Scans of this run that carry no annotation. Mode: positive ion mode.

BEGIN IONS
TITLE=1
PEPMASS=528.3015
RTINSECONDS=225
86.0962 224
120.0808 169
129.1043 207
213.1628 154
253.1951 124
353.2474 248
371.2619 137
525.2931 124
526.3033 190
528.3015 999
END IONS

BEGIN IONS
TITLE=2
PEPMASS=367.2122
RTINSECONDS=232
84.0814 69
120.0817 61
182.0881 68
245.1588 64
322.3983 65
348.2150 68
365.2003 109
365.2433 99
365.2838 64
367.2113 999
END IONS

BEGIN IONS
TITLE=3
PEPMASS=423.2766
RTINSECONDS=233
86.0951 569
145.1036 507
171.1131 507
209.1370 770
351.2349 680
369.2404 624
405.2645 749
421.2576 867
421.2845 999
423.2798 666
END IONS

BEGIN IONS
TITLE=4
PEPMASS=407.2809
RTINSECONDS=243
145.1048 459
333.2259 582
351.2363 717
353.2525 654
369.2466 699
371.2579 999
387.2546 423
389.2648 879
405.2647 654
407.2845 864
END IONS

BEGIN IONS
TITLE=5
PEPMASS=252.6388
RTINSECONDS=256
175.0309 57
199.1540 56
203.0601 55
205.1158 62
223.1210 254
232.1260 185
241.1312 597
249.1263 88
250.1350 999
251.1257 504
END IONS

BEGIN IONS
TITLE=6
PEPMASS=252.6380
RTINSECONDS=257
159.1168 87
195.0926 90
199.1149 106
214.1134 124
223.1189 130
224.1222 93
232.1275 140
241.1293 285
250.1358 999
251.1265 489
END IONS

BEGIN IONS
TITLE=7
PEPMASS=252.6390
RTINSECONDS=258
105.0694 104
137.0625 246
141.0745 99
205.1126 139
214.1165 157
223.1184 365
232.1267 278
241.1310 999
250.1354 987
251.1311 619
END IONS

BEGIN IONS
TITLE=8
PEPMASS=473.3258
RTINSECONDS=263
86.0961 392
129.0681 299
187.1489 357
428.2834 414
453.2920 400
455.3199 541
457.3039 379
471.2410 599
471.3207 414
473.3216 999
END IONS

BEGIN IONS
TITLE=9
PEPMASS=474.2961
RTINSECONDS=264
133.1008 161
199.1516 113
347.1687 121
429.2943 120
455.3239 124
471.3147 109
472.2414 196
472.2830 291
472.3391 212
474.2987 999
END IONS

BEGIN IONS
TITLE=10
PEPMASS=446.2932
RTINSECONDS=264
86.0960 468
95.0860 555
119.0882 674
134.0284 428
169.1047 666
171.1197 500
213.1267 539
279.2350 460
444.2617 999
444.3513 436
END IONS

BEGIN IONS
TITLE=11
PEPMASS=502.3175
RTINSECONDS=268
86.0973 355
120.0802 259
133.0955 218
187.1495 298
235.1708 253
437.3062 237
487.3047 349
499.2789 221
500.3041 378
502.3190 999
END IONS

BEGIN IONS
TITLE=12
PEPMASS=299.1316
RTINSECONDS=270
107.0482 994
121.0680 270
133.0672 999
211.1245 295
256.1358 260
263.1152 475
265.1140 250
276.6939 245
281.1156 415
282.1216 380
END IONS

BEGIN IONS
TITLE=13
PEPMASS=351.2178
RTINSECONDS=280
120.0799 96
147.1223 117
221.1575 81
226.0934 75
235.0689 75
277.2190 85
294.2464 79
349.1954 94
349.2699 96
351.2150 999
END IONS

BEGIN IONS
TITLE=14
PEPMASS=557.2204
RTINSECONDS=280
159.1223 69
189.0942 75
219.1206 67
426.7602 70
538.3030 103
543.3005 80
554.2780 90
555.2567 111
555.3120 94
557.2241 999
END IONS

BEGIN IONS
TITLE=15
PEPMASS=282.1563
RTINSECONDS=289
122.0348 402
171.1131 451
204.0942 426
207.0922 402
214.1122 414
241.1322 475
244.2147 414
250.1416 695
254.0180 414
271.1531 999
END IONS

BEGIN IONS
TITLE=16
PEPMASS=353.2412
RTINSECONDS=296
83.0859 999
149.0985 752
159.1200 954
165.0974 606
195.1149 651
198.1398 606
253.1623 651
305.1373 797
306.8844 606
351.2101 999
END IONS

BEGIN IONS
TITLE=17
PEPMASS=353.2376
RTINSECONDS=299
151.1115 77
171.1191 72
293.2271 73
294.2481 153
320.1480 101
333.2178 71
335.2414 66
351.2175 283
351.2708 68
353.2336 999
END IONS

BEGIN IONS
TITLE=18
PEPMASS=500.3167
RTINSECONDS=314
142.0249 999
159.1181 828
185.1349 828
439.3293 602
457.3383 678
467.3176 662
485.3317 914
497.3340 622
498.2934 482
500.3203 859
END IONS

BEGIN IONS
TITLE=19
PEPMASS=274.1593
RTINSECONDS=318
195.1401 278
203.1455 272
204.1075 305
224.1279 726
233.1317 860
236.1322 347
242.1376 518
254.1502 379
263.1545 443
272.1593 999
END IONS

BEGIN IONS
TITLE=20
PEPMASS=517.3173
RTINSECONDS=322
147.1217 284
173.1381 351
221.1557 282
453.2943 392
481.2923 284
499.3062 999
500.3086 462
514.3281 289
515.3029 270
515.3312 340
END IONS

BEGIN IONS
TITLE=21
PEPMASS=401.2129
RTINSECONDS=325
135.0792 278
179.0517 344
187.1510 283
222.1893 358
280.1762 273
308.1692 782
347.2421 259
383.2057 570
399.2238 349
399.3194 999
END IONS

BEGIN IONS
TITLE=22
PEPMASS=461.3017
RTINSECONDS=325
128.0715 187
162.1140 412
215.1425 190
393.2235 214
405.2484 259
425.3081 180
441.3351 199
459.2347 178
459.3167 509
461.2999 999
END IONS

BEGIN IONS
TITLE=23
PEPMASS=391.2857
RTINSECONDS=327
337.2538 414
353.2477 978
354.2517 468
355.2648 999
371.2601 759
372.2632 311
373.2777 821
374.2788 361
389.2684 278
391.2828 538
END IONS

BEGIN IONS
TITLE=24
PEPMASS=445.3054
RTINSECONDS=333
114.0667 42
128.0759 37
147.1185 39
425.2729 44
427.2538 82
427.3182 43
429.3020 37
443.3071 49
443.3719 62
445.3047 999
END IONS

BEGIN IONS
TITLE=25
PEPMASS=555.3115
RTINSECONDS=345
130.0858 55
133.1042 37
144.1086 47
164.0360 39
333.2075 135
334.2068 35
536.3842 89
552.3369 47
553.3672 41
555.3107 999
END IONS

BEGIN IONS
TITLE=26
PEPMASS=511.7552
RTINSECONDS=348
279.0482 89
425.0992 63
481.0866 221
491.2508 62
500.2488 999
500.7515 369
501.2553 59
501.7528 126
509.2849 78
509.3169 68
END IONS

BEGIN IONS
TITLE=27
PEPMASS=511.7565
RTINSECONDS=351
93.0702 134
121.1001 122
179.0728 171
280.0655 117
491.2522 198
500.2454 999
500.7457 456
509.2491 155
509.2943 147
509.3486 117
END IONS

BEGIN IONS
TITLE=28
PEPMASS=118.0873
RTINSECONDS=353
100.0762 78
118.0869 999
END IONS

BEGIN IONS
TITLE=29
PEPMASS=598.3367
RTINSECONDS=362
162.0571 612
163.0591 131
180.1039 55
190.0515 169
208.0631 999
209.0669 131
575.2897 83
580.3325 58
595.3560 81
598.3411 179
END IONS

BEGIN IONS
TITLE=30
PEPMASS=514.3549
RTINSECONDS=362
210.1239 36
473.3301 35
484.3174 37
484.3454 61
485.7308 43
497.3163 45
512.2635 50
512.3385 274
512.3946 40
514.3560 999
END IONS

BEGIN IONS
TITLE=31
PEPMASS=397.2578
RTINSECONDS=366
173.1226 55
259.1755 59
287.1334 51
311.2336 74
359.2286 80
363.3063 67
386.2042 53
395.2523 105
395.3015 80
397.2566 999
END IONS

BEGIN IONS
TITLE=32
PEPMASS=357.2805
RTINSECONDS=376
81.0695 188
135.1197 150
137.1300 87
145.1041 184
147.1171 164
193.1279 88
223.1616 84
309.2605 280
355.2639 458
357.2809 999
END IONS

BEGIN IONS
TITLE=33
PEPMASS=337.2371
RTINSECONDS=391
145.9936 84
149.1323 119
209.1553 70
222.1183 89
225.1543 87
239.0947 72
274.1715 122
335.1896 214
335.2221 999
337.2381 939
END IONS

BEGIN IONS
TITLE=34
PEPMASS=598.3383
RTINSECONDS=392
146.0641 81
162.0559 603
163.0607 105
190.0533 174
208.0621 999
209.0648 104
355.2660 258
356.2650 99
373.2784 64
598.3439 67
END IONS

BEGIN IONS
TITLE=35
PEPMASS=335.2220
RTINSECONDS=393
151.1139 47
163.1327 50
191.1786 62
251.0898 53
280.2387 67
286.1736 51
294.6882 78
320.2333 101
333.2069 103
335.2199 999
END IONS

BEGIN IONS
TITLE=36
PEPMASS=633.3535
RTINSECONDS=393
130.0524 74
141.0205 153
143.0849 103
203.1796 104
233.1882 62
424.3644 68
441.3742 253
599.3928 66
630.3371 68
633.3568 999
END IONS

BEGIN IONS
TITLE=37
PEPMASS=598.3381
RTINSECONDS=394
145.1016 37
146.0616 61
162.0564 506
190.0511 178
208.0628 999
209.0664 72
355.2673 350
356.2694 105
580.3175 34
598.3439 47
END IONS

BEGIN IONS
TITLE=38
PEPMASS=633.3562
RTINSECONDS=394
119.0888 34
144.1042 70
157.1056 48
185.1315 33
203.1847 32
423.3677 89
424.3563 34
441.3746 111
631.3328 43
633.3561 999
END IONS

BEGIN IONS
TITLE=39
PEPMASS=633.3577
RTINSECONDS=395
121.1014 51
130.0484 67
131.0888 72
144.1012 63
189.1667 45
441.3692 60
630.2408 46
630.3613 68
630.4200 52
633.3579 999
END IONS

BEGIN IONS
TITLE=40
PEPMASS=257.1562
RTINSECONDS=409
170.0788 213
171.0880 334
177.0927 279
184.0961 282
216.1305 422
225.1319 891
234.1428 999
237.1461 298
246.1516 481
255.1551 314
END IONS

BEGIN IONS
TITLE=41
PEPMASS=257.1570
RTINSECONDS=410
162.0809 338
184.0976 348
216.1249 344
225.1371 802
226.1349 289
233.1331 238
234.1398 999
237.1423 351
246.1259 241
246.1499 999
END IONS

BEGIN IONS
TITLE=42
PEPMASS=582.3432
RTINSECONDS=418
128.0503 68
146.0623 405
174.0563 194
192.0674 999
193.0712 135
245.1583 70
355.2658 380
356.2706 99
546.3154 70
564.3264 89
END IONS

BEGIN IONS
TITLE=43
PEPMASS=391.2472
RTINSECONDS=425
156.0758 18
162.1376 15
168.0408 14
191.1072 18
254.2332 16
331.2253 20
373.2791 25
389.2759 31
389.3352 19
391.2487 999
END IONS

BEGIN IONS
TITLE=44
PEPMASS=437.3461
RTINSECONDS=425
109.1001 23
155.0132 40
216.0638 31
225.2267 35
268.2655 101
299.2604 999
300.2642 164
379.2259 68
422.2695 253
437.3438 100
END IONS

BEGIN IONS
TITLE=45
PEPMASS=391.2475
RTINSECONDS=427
132.0719 30
140.0795 32
159.1152 30
177.0135 28
347.1971 67
347.7093 34
358.7051 46
375.2541 30
389.2727 30
391.2472 999
END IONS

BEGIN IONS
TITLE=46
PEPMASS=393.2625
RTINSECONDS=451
107.0838 31
136.0933 30
149.0131 28
184.0739 31
293.2881 39
353.2747 49
391.2501 200
391.2936 64
391.3485 38
393.2619 999
END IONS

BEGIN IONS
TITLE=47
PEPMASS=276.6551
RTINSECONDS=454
95.0665 612
109.0989 999
125.0975 564
230.1391 677
244.1415 838
245.1313 725
248.1147 564
253.1540 532
259.1202 548
261.2230 596
END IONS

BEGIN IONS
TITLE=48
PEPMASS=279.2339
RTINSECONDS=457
81.0690 312
93.0715 233
109.1025 334
123.1186 233
149.1352 317
209.1561 255
243.2081 255
264.1091 176
268.1247 176
279.2330 999
END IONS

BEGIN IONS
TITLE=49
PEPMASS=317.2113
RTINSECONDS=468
97.1009 85
155.1050 61
175.1484 53
179.1076 53
226.2285 64
263.2404 79
281.2472 60
297.2961 55
315.3105 124
317.2094 999
END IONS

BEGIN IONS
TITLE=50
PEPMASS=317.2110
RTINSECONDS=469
81.0688 61
85.1042 79
97.1034 65
125.1355 50
152.9913 47
281.2447 65
298.3091 78
299.2590 51
315.3085 92
317.2112 999
END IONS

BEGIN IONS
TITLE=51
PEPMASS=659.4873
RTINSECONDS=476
229.1586 60
314.3075 38
317.2092 64
363.2546 70
364.2601 32
365.2091 35
365.2677 999
366.2687 164
367.2862 114
641.3663 32
END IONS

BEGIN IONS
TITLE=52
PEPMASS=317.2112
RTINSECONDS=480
185.1376 48
235.7972 54
246.9866 51
263.1313 87
274.1891 56
275.1410 88
278.1746 49
302.2242 65
315.1986 119
317.2094 999
END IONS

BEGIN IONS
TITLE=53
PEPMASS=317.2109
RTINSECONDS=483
97.1025 82
151.1106 85
172.9547 89
246.9892 82
275.1350 154
294.6844 75
299.2583 70
306.1922 73
315.1932 71
317.2092 999
END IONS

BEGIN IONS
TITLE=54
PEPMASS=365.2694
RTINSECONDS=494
83.0841 87
149.0580 71
149.1095 171
163.0799 99
345.2811 125
345.3329 112
363.2497 714
363.3057 125
363.3404 388
365.2686 999
END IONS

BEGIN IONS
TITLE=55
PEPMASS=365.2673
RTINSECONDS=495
123.0453 76
149.0634 31
149.1113 69
319.2259 25
345.3226 55
346.3304 29
363.2025 71
363.2525 406
363.3412 137
365.2682 999
END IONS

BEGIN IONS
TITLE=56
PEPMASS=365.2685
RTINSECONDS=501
123.0809 19
136.0816 21
149.0591 19
149.1071 34
308.2975 18
345.2845 27
345.3365 30
363.2545 720
363.3415 75
365.2679 999
END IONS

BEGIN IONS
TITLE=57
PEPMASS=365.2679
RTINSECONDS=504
83.0843 24
123.0425 42
149.1098 47
163.0803 25
345.2837 44
345.3345 76
346.2795 19
363.2514 819
363.3359 104
365.2681 999
END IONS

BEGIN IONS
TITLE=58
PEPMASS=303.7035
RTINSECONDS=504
143.0401 158
260.1751 485
280.6906 193
281.1899 175
285.2408 150
292.1462 175
292.1952 999
292.6947 831
293.1974 202
299.6755 172
END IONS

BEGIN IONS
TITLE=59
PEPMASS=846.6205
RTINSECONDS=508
104.1076 68
146.9826 24
341.3078 43
487.2828 336
488.2848 79
546.3542 999
547.3555 233
548.3633 38
END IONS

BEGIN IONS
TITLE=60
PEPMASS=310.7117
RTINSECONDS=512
231.1604 91
240.1664 364
249.1705 185
264.2734 139
292.2656 999
293.2682 161
296.6993 116
299.2051 460
299.7054 231
301.2020 102
END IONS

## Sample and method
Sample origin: Mus musculus
MS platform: maXis
Extract: ethanol-water (9:1)
Health: NASH, adenomas, CD8KO
Antibiotics: none
Strain: C57Bl/6
Method: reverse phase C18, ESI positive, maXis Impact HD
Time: 11 months
Treatment: normal chow diet
Material: feces
Genotype: Cd8a knockout
Title: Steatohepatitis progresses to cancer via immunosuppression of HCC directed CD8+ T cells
